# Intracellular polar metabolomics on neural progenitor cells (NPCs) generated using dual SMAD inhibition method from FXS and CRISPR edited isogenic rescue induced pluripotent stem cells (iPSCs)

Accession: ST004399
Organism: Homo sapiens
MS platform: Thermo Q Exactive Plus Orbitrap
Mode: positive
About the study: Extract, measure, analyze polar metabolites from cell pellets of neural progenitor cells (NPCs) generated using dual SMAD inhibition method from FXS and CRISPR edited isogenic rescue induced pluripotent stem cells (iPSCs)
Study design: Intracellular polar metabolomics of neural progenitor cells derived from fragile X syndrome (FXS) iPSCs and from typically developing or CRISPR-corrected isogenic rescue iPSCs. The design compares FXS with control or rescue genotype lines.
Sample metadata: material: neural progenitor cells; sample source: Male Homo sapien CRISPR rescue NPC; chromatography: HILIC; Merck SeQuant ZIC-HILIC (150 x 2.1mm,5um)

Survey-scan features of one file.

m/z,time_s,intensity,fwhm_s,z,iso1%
438.117,584,1.1e5,11,-,-
132.115,584,1.1e5,17,-,-
163.086,584,1.1e5,29,-,-
316.894,584,8.5e4,21,-,-
247.140,584,7.6e4,13,-,-
87.056,584,6.4e4,14,-,-
200.092,584,4.8e4,20,-,-
105.074,584,4.7e4,23,-,-
112.051,585,4.7e5,14,-,-
389.131,585,3.0e5,11,-,-
454.112,585,1.2e5,11,-,-
193.097,585,1.0e5,61,-,-
396.860,585,7.3e4,17,-,-
346.040,585,6.3e4,7,-,-
103.087,585,4.5e4,9,-,-
104.118,587,1.5e5,7,-,-
394.091,587,1.4e5,11,-,-
112.095,587,1.0e5,172,-,-
120.081,587,7.2e4,27,-,-
131.122,587,6.6e4,21,-,-
73.085,587,6.2e4,26,-,-
148.087,587,5.8e4,20,-,-
114.078,587,5.3e4,7,-,-
173.074,587,4.7e4,17,-,-
104.103,588,4.1e5,16,-,-
206.025,588,1.7e5,11,-,-
277.103,588,1.5e5,16,-,-
273.037,588,9.0e4,13,-,-
136.076,588,7.1e4,26,-,-
164.070,588,4.8e4,14,-,-
461.187,590,5.1e5,16,1,21
177.102,590,5.0e5,26,-,-
219.097,590,6.1e4,34,-,-
219.005,590,5.4e4,10,-,-
112.040,590,5.4e4,17,-,-
275.934,590,4.9e4,13,-,-
276.155,591,1.5e5,16,-,-
205.082,591,1.1e5,10,-,-
234.133,591,8.0e4,19,-,-
124.052,591,7.8e4,17,-,-
164.128,591,7.5e4,46,-,-
156.065,591,6.0e4,33,-,-
131.082,591,6.0e4,29,-,-
383.217,591,5.3e4,13,-,-
75.094,591,4.9e4,10,-,-
97.029,593,3.4e5,6,-,-
203.006,593,2.2e5,77,-,-
170.096,593,7.9e4,46,-,-
627.948,594,2.5e5,11,-,-
303.047,594,1.0e5,24,-,-
212.084,594,9.3e4,26,-,-
535.229,594,8.8e4,10,-,-
388.341,594,7.6e4,26,-,-
191.081,594,6.9e4,24,-,-
346.125,594,6.4e4,7,-,-
179.081,594,5.4e4,29,-,-
570.998,595,5.7e5,14,1,24
198.027,595,2.9e5,10,-,-
218.984,595,2.0e5,74,-,-
567.062,595,1.9e5,11,-,-
567.969,595,1.8e5,11,-,-
137.071,595,1.7e5,64,-,-
104.118,595,1.5e5,13,-,-
104.096,595,1.5e5,20,-,-
292.982,595,1.0e5,14,-,-
104.117,595,9.9e4,23,-,-
152.057,595,7.6e4,57,-,-
708.080,595,6.7e4,7,-,-
462.218,595,6.6e4,10,-,-
426.990,595,5.8e4,7,-,-
195.113,597,5.8e5,30,1,14
213.123,597,2.6e5,53,-,-
104.112,597,2.4e5,16,-,-
420.107,597,2.4e5,13,-,-
348.140,597,2.3e5,11,-,-
589.044,597,1.4e5,11,-,-
104.098,597,1.3e5,11,-,-
166.105,597,1.1e5,26,-,-
649.021,597,1.1e5,13,-,-
274.971,597,9.9e4,11,-,-
348.070,597,8.5e4,63,-,-
210.112,597,6.9e4,23,-,-
114.128,597,6.6e4,56,-,-
194.107,597,5.1e4,14,-,-
586.976,597,5.0e4,13,-,-
97.029,598,3.8e5,10,-,-
104.111,598,3.8e5,10,-,-
137.059,598,3.6e5,54,-,-
205.155,598,2.5e5,17,-,-
140.082,598,1.5e5,103,-,-
239.149,598,9.6e4,59,-,-
311.090,598,7.8e4,9,-,-
365.207,598,6.9e4,20,-,-
198.123,598,5.7e4,16,-,-
156.138,598,5.5e4,33,-,-
101.060,598,4.6e4,9,-,-
176.037,600,1.8e5,14,-,-
191.066,600,1.3e5,14,-,-
116.017,600,1.2e5,13,-,-
319.113,600,9.8e4,10,-,-
